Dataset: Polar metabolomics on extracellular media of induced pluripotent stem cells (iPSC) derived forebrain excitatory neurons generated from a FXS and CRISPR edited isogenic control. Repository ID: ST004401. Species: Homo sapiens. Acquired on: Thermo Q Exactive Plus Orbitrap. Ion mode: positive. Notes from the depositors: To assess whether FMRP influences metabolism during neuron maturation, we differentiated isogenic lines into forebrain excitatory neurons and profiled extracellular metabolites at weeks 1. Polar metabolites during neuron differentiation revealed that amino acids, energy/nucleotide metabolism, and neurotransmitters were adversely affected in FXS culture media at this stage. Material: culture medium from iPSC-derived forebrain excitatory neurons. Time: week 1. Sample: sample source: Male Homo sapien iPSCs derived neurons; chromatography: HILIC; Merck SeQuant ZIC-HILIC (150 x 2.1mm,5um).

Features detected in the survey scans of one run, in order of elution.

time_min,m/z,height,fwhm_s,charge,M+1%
11.21,164.128,8.6e4,23,-,-
11.21,223.119,3.0e4,12,-,-
11.21,118.074,2.7e4,32,-,-
11.21,94.046,2.6e4,10,-,-
11.21,285.200,2.3e4,20,-,-
11.21,137.046,1.7e4,10,-,-
11.24,164.921,2.1e5,13,-,-
11.24,224.979,1.3e5,12,-,-
11.24,240.957,7.6e4,12,-,-
11.24,239.923,3.9e4,12,-,-
11.24,156.981,3.4e4,45,-,-
11.24,106.053,3.1e4,71,-,-
11.24,238.888,2.8e4,9,-,-
11.24,74.091,2.4e4,42,-,-
11.24,326.280,2.3e4,25,-,-
11.24,184.133,2.0e4,34,-,-
11.24,188.107,2.0e4,13,-,-
11.26,118.082,7.6e4,32,-,-
11.26,223.945,5.9e4,13,-,-
11.26,222.911,4.0e4,9,-,-
11.26,204.913,3.8e4,12,-,-
11.26,297.907,3.8e4,7,-,-
11.26,126.103,2.2e4,25,-,-
11.26,257.920,2.1e4,7,-,-
11.29,95.061,4.3e5,10,-,-
11.29,100.112,3.7e5,130,-,-
11.29,74.103,2.6e4,23,-,-
11.31,283.165,2.9e4,69,-,-
11.31,187.108,1.9e4,6,-,-
11.34,200.041,2.6e4,32,-,-
11.34,123.081,2.6e4,58,-,-
11.34,340.267,2.2e4,13,-,-
11.36,209.128,3.4e4,66,-,-
11.36,260.880,2.6e4,19,-,-
11.36,156.084,1.8e4,12,-,-
11.41,203.007,1.3e5,80,-,-
11.41,118.092,6.3e4,16,-,-
11.41,237.196,4.2e4,127,-,-
11.41,167.081,2.4e4,35,-,-
11.41,140.997,2.2e4,29,-,-
11.41,113.060,2.0e4,7,-,-
11.41,186.149,1.9e4,12,-,-
11.41,179.118,1.7e4,12,-,-
11.43,128.954,4.4e5,19,-,-
11.43,164.930,1.3e5,74,-,-
11.43,201.973,7.6e4,74,-,-
11.43,244.902,2.6e4,52,-,-
11.43,150.103,2.5e4,23,-,-
11.43,143.011,2.0e4,20,-,-
11.46,238.898,4.0e4,65,-,-
11.46,236.897,2.9e4,71,-,-
11.46,164.107,2.7e4,44,-,-
11.46,195.113,2.3e4,17,-,-
11.46,204.066,2.0e4,13,-,-
11.48,95.061,4.4e5,10,-,-
11.48,223.954,6.5e4,77,-,-
11.48,168.946,2.6e4,12,-,-
11.48,165.071,2.1e4,60,-,-
11.51,100.112,3.5e5,12,-,-
11.51,123.075,2.3e4,12,-,-
11.51,198.124,2.3e4,39,-,-
11.51,220.040,2.1e4,16,-,-
11.51,182.081,1.7e4,12,-,-
11.53,189.160,5.8e4,19,-,-
11.53,212.105,4.4e4,51,-,-
11.55,118.082,6.8e4,20,-,-
11.55,220.925,5.0e4,76,-,-
11.55,232.169,2.8e4,84,-,-
11.55,134.081,2.8e4,45,-,-
11.55,257.148,2.7e4,58,-,-
11.55,183.169,2.1e4,17,-,-
11.55,179.093,2.1e4,29,-,-
11.55,104.037,2.1e4,29,-,-
11.55,124.004,1.7e4,16,-,-
11.55,290.034,1.6e4,15,-,-
11.58,238.180,2.8e4,105,-,-
11.58,118.074,2.5e4,13,-,-
11.58,235.180,2.5e4,20,-,-
11.58,220.097,2.4e4,47,-,-
11.58,85.051,2.4e4,28,-,-
11.60,95.061,4.1e5,7,-,-
11.60,124.041,1.4e5,44,-,-
11.60,186.912,4.5e4,74,-,-
11.60,103.087,3.4e4,131,-,-
11.60,262.907,3.2e4,58,-,-
11.60,232.040,2.6e4,25,-,-
11.60,107.049,2.2e4,15,-,-
11.63,70.066,3.4e5,103,-,-
11.63,177.087,4.1e4,16,-,-
11.63,195.059,3.7e4,19,-,-
11.63,217.054,3.7e4,13,-,-
11.63,187.108,2.9e4,70,-,-
11.63,108.081,2.6e4,29,-,-
11.63,119.049,2.3e4,15,-,-
11.63,212.071,2.1e4,9,-,-
11.65,222.920,5.1e4,74,-,-
11.65,100.025,3.4e4,89,-,-
11.65,240.170,3.3e4,31,-,-
11.65,164.082,2.9e4,10,-,-
11.65,236.073,2.1e4,17,-,-
